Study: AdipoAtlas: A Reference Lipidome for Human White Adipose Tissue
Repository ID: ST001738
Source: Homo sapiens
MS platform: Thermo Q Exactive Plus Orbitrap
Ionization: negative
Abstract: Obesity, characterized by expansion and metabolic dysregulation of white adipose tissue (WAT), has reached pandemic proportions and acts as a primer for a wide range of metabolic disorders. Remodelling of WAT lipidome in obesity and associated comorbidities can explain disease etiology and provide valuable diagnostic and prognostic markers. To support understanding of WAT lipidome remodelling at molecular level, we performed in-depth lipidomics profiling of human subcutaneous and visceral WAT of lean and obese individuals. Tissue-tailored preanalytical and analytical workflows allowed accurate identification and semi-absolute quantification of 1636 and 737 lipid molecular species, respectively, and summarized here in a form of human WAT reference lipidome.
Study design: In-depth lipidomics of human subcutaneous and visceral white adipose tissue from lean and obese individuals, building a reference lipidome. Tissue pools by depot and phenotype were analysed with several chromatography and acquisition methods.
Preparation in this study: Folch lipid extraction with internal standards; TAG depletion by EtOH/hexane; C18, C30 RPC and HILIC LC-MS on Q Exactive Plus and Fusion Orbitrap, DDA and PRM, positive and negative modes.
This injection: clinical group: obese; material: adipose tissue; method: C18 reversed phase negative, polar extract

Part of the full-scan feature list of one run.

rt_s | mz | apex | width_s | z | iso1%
705 | 576.864 | 1.8e5 | 103 | - | -
705 | 436.877 | 1.5e5 | 105 | - | -
705 | 510.881 | 1.3e5 | 105 | - | -
705 | 216.937 | 6.6e4 | 5 | - | -
705 | 144.895 | 3.7e4 | 90 | - | -
705 | 358.861 | 3.5e4 | 106 | - | -
706 | 515.897 | 5.2e4 | 98 | - | -
706 | 160.976 | 1.0e5 | 11 | - | -
707 | 304.914 | 2.4e5 | 111 | - | -
708 | 514.893 | 5.0e5 | 106 | - | -
708 | 656.885 | 9.0e4 | 86 | - | -
708 | 536.884 | 8.0e4 | 106 | - | -
708 | 462.880 | 7.9e4 | 107 | - | -
708 | 492.899 | 7.6e4 | 92 | - | -
708 | 656.825 | 4.2e4 | 87 | - | -
708 | 316.887 | 9.9e4 | 381 | - | -
708 | 302.899 | 6.0e4 | 108 | - | -
709 | 650.868 | 1.6e5 | 103 | - | -
709 | 472.418 | 6.6e4 | 9 | - | -
709 | 662.842 | 3.4e4 | 29 | - | -
709 | 516.427 | 3.2e4 | 10 | - | -
710 | 472.383 | 5.9e4 | 5 | - | -
710 | 521.913 | 4.2e4 | 80 | 1 | 36
711 | 464.378 | 9.3e4 | 10 | - | -
711 | 570.847 | 3.2e4 | 33 | - | -
712 | 540.388 | 8.5e4 | 11 | 1 | 28
712 | 489.391 | 6.5e5 | 11 | 1 | 28
712 | 582.881 | 3.0e5 | 104 | - | -
712 | 913.583 | 2.3e5 | 8 | 1 | 51
712 | 498.397 | 2.2e5 | 10 | 1 | 24
712 | 426.395 | 2.2e5 | 10 | 1 | 27
712 | 508.876 | 2.0e5 | 105 | - | -
712 | 588.898 | 2.0e5 | 93 | - | -
712 | 424.911 | 8.1e4 | 106 | - | -
712 | 542.364 | 8.0e4 | 10 | - | -
712 | 561.289 | 5.0e4 | 14 | 1 | 31
712 | 780.826 | 4.4e4 | 72 | - | -
713 | 718.855 | 9.4e4 | 83 | - | -
713 | 498.916 | 7.3e4 | 106 | - | -
713 | 586.378 | 5.9e4 | 11 | - | -
